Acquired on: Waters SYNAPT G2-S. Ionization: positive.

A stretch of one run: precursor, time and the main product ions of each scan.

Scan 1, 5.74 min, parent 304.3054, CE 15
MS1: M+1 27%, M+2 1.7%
mz = 88.016 91.055 92.056 107.060 109.078 110.071 117.090 201.126 212.241 213.240 213.246 222.074 232.286 249.993 265.023 270.173 298.767 304.306
abundance = 3 33 3 2 3 3 2 2 48 9 6 3 4 3 5 2 3 100

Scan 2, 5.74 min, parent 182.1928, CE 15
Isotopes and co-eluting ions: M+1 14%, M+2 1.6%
mz = 96.083 100.112 128.063 137.108 182.193
abundance = 8 25 12 7 100

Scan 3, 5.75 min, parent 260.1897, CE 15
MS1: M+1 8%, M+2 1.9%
mz = 85.031 109.074 162.130 190.158 197.125 199.129 201.049 205.082 217.091 223.090 260.191
abundance = 100 15 14 11 24 18 25 40 25 14 62

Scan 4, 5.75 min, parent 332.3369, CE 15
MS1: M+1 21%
mz = 91.055 92.059 240.273 241.275 332.337
abundance = 16 2 39 8 100

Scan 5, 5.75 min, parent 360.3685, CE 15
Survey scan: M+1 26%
mz = 91.055 92.059 170.099 176.146 268.303 269.308 280.925 360.369
abundance = 15 2 1 2 46 10 1 100

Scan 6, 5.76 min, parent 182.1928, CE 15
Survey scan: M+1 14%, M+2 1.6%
mz = 77.971 98.062 98.099 133.023 137.107 138.112 155.125 182.192
abundance = 100 5 8 7 6 5 4 45

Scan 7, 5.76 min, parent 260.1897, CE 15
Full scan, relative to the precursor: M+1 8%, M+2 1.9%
mz = 85.027 86.033 122.075 165.049 167.075 176.067 178.969 200.135 202.121 222.089 260.189
abundance = 78 33 65 59 30 35 41 48 65 100 33

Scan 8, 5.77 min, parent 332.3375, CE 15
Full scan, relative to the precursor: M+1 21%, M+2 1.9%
mz = 91.055 240.273 241.275 332.337
abundance = 11 41 8 100

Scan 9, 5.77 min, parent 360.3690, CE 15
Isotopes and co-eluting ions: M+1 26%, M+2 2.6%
mz = 91.056 132.132 160.840 262.222 266.279 268.303 269.301 269.311 325.990 346.686 360.368
abundance = 4 1 1 2 1 42 2 8 2 2 100

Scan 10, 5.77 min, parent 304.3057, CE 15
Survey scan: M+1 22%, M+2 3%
mz = 58.067 91.055 92.059 99.044 123.067 132.928 143.060 178.078 178.093 183.040 188.118 198.092 206.995 212.239 212.778 213.244 214.013 216.910 267.009 278.810 278.859 289.192 289.915 292.136 304.307
abundance = 5 36 8 1 2 2 1 1 2 3 2 2 3 38 7 22 3 2 2 2 5 2 9 1 100

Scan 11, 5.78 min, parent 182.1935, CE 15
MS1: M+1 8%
mz = 69.045 95.059 100.112 159.081 182.191 182.196
abundance = 34 26 42 42 100 38

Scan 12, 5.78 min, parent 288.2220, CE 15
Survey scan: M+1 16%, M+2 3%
mz = 85.028 109.075 112.087 148.967 174.129 205.001 222.937 225.962 274.224 288.222
abundance = 100 20 29 19 13 19 15 15 21 53

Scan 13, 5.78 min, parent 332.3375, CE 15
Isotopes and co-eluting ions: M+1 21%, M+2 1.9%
mz = 91.055 240.273 241.276 332.337
abundance = 12 46 8 100

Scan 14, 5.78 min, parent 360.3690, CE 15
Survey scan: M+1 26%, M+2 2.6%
mz = 91.055 268.305 269.310 303.141 360.369
abundance = 7 48 7 2 100

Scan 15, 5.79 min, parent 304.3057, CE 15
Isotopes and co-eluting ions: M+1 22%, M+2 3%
mz = 58.067 91.055 92.024 92.060 102.093 119.059 132.080 156.007 164.142 198.109 212.241 213.244 213.252 214.247 225.075 245.199 248.995 249.099 249.993 267.004 277.136 285.126 291.254 295.112 304.305
abundance = 4 9 2 2 3 2 2 1 5 5 48 3 3 1 2 4 2 3 2 1 2 4 4 2 100

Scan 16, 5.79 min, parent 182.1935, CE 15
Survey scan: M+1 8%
mz = 80.052 84.089 100.112 104.884 110.084 111.063 123.080 132.059 137.111 182.192
abundance = 57 32 100 55 51 41 35 80 71 78

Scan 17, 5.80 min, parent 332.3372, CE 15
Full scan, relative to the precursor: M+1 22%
mz = 91.055 92.058 238.176 240.272 241.276 332.337
abundance = 17 2 1 34 10 100

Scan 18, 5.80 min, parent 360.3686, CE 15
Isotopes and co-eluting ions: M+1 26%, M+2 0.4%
mz = 59.994 91.055 168.972 238.978 247.021 268.303 269.310 328.970 360.368
abundance = 2 20 3 2 2 50 5 2 100

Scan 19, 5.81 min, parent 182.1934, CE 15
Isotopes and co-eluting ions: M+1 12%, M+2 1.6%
mz = 82.032 96.069 99.963 123.988 124.077 125.086 127.054 153.113 182.194
abundance = 26 14 19 11 8 21 18 16 100

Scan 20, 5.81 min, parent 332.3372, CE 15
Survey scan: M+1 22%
mz = 91.055 92.058 240.272 241.276 332.337
abundance = 16 2 47 8 100

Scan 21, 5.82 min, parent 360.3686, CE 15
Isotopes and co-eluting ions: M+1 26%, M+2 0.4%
mz = 91.055 268.305 269.308 285.278 326.983 328.063 360.369
abundance = 16 33 8 1 1 2 100

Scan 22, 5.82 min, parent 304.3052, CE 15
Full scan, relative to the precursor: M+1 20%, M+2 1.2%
mz = 91.055 96.071 123.093 145.066 148.089 164.113 164.146 166.155 175.123 176.030 178.031 178.966 191.110 198.226 212.241 213.241 214.247 230.255 285.772 289.227 293.088 304.304
abundance = 39 2 2 2 2 2 2 2 2 2 2 7 5 3 45 9 3 6 2 2 3 100

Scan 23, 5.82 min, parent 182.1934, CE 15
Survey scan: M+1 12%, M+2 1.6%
mz = 84.091 100.113 122.099 136.088 138.071 165.106 182.191 182.197
abundance = 34 25 67 23 46 18 79 100

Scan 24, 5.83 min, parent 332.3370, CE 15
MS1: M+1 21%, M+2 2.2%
mz = 58.065 91.055 92.059 240.273 241.275 332.337
abundance = 1 13 2 37 8 100

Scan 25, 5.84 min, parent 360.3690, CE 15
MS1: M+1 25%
mz = 88.987 91.056 206.160 240.234 268.305 268.974 269.308 270.313 360.370
abundance = 2 14 2 2 53 2 14 3 100

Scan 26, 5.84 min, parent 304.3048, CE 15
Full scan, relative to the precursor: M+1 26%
mz = 65.038 67.055 91.055 178.966 192.985 206.119 212.122 212.242 213.244 213.248 214.253 215.134 224.119 250.975 266.168 269.142 291.141 291.239 297.335 304.304
abundance = 5 2 34 4 4 3 2 59 7 3 3 3 3 3 2 2 2 2 2 100

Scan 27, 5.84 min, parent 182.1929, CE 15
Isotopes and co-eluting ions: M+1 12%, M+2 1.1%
mz = 83.086 101.115 136.081 182.193
abundance = 78 28 26 100

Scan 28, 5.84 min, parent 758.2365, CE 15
mz = 73.048 147.068 149.066 207.035 221.085 221.092 267.002 281.056 282.056 283.050 283.058 284.054 300.064 326.972 341.024 342.025 355.077 356.083 415.042 416.045 417.037 418.315 429.093 430.094 476.012 503.119 504.115 758.237
abundance = 8 30 5 22 15 10 22 100 31 8 6 6 6 22 49 12 22 13 18 10 5 6 9 11 6 21 13 34

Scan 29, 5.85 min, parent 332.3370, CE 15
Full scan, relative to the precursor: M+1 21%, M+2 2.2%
mz = 91.055 92.059 240.273 241.276 332.337
abundance = 11 2 41 6 100

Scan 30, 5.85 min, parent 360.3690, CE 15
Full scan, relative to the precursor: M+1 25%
mz = 58.066 91.055 92.058 225.191 268.304 269.307 360.369
abundance = 2 8 2 2 49 10 100

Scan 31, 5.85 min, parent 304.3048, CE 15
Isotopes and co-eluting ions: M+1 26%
mz = 91.054 92.060 107.062 135.115 171.116 172.113 189.073 203.003 212.187 212.235 212.242 213.243 214.245 222.944 232.132 244.171 247.130 248.992 259.101 304.305
abundance = 8 2 1 2 4 1 4 2 1 7 30 4 4 1 2 1 3 2 2 100

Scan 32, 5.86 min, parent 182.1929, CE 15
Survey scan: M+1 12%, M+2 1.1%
mz = 79.056 98.978 100.112 137.111 138.110 143.091 155.119 167.076 170.059 182.194
abundance = 17 15 26 50 24 19 17 48 21 100

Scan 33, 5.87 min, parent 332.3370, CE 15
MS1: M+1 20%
mz = 55.054 91.055 240.272 241.276 332.336
abundance = 2 17 53 11 100

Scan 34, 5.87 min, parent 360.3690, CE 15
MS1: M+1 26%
mz = 73.049 91.055 92.061 143.070 169.091 242.042 268.304 269.308 270.305 302.099 321.834 360.368
abundance = 2 21 2 1 2 2 45 9 1 2 1 100

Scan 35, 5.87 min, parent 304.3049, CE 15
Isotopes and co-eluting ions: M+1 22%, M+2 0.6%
mz = 91.055 119.085 146.076 171.102 178.967 179.112 187.148 202.151 212.240 213.242 232.149 250.972 265.111 272.224 288.116 288.154 289.221 296.188 302.213 304.305
abundance = 20 6 4 3 2 4 7 2 57 7 2 4 7 5 4 5 8 3 4 100

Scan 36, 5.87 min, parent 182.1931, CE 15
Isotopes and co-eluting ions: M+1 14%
mz = 71.063 119.062 153.068 154.119 182.195
abundance = 44 46 38 55 100

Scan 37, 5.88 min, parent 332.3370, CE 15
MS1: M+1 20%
mz = 65.039 91.055 240.272 241.275 332.337
abundance = 2 12 39 6 100

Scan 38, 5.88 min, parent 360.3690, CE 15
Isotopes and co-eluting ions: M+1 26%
mz = 91.055 118.068 255.125 264.130 268.303 269.309 326.964 328.957 346.246 360.369
abundance = 9 2 1 1 27 5 1 1 1 100

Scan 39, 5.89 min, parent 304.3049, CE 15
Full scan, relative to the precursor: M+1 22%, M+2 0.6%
mz = 91.055 125.084 161.102 176.066 185.095 195.085 212.241 213.244 248.995 267.003 304.304
abundance = 41 3 3 6 4 4 100 6 4 3 93

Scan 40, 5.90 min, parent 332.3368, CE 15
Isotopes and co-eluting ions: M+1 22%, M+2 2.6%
mz = 91.055 240.272 241.277 332.337
abundance = 17 40 10 100

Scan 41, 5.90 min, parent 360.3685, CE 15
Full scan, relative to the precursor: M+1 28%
mz = 91.055 135.106 136.106 166.078 255.171 261.145 268.304 269.306 278.197 360.368
abundance = 14 1 1 2 1 1 34 10 2 100

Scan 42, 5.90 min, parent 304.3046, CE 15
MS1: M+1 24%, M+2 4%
mz = 91.055 169.087 209.857 212.240 214.250 252.267 290.232 298.872 304.305
abundance = 25 4 3 84 3 5 3 4 100

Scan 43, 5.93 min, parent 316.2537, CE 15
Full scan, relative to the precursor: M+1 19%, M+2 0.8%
mz = 85.030 129.079 144.105 154.073 180.081 183.041 211.053 219.021 227.222 258.178 263.234 275.165 316.253
abundance = 85 29 39 20 12 19 16 19 20 16 44 16 100

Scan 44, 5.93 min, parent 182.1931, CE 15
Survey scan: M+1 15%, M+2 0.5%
mz = 69.044 83.085 100.114 182.192
abundance = 6 7 16 100

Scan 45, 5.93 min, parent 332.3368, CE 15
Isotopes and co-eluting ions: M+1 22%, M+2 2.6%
mz = 91.055 240.272 241.276 332.337
abundance = 12 34 5 100

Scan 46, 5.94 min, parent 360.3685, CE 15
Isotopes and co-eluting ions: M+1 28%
mz = 91.055 117.876 156.176 228.162 250.069 268.304 268.715 269.309 360.368
abundance = 15 2 2 1 2 40 2 11 100

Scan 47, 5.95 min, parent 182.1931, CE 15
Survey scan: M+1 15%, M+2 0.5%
mz = 84.089 93.070 100.115 106.065 110.072 123.065 133.013 138.071 165.107 182.194
abundance = 16 11 32 21 9 18 41 15 14 100

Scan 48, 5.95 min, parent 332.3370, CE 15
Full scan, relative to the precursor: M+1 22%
mz = 91.055 92.058 240.273 241.276 332.336
abundance = 16 2 46 7 100

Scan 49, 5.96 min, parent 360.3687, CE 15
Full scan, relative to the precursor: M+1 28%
mz = 58.065 91.055 112.063 119.083 128.063 169.917 232.108 268.303 269.307 277.132 288.318 306.965 344.316 358.318 360.368
abundance = 2 9 2 1 2 1 1 29 7 1 1 2 1 1 100

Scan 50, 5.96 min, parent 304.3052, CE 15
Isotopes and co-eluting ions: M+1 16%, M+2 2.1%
mz = 91.056 146.103 150.083 162.138 180.010 196.974 212.241 213.244 248.926 265.020 267.004 275.152 304.304
abundance = 20 3 5 2 4 4 57 11 3 2 4 4 100

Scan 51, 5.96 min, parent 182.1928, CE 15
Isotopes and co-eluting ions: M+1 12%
mz = 74.026 83.085 100.115 125.091 131.064 137.073 150.009 153.049 182.193
abundance = 27 16 20 6 5 6 20 8 100
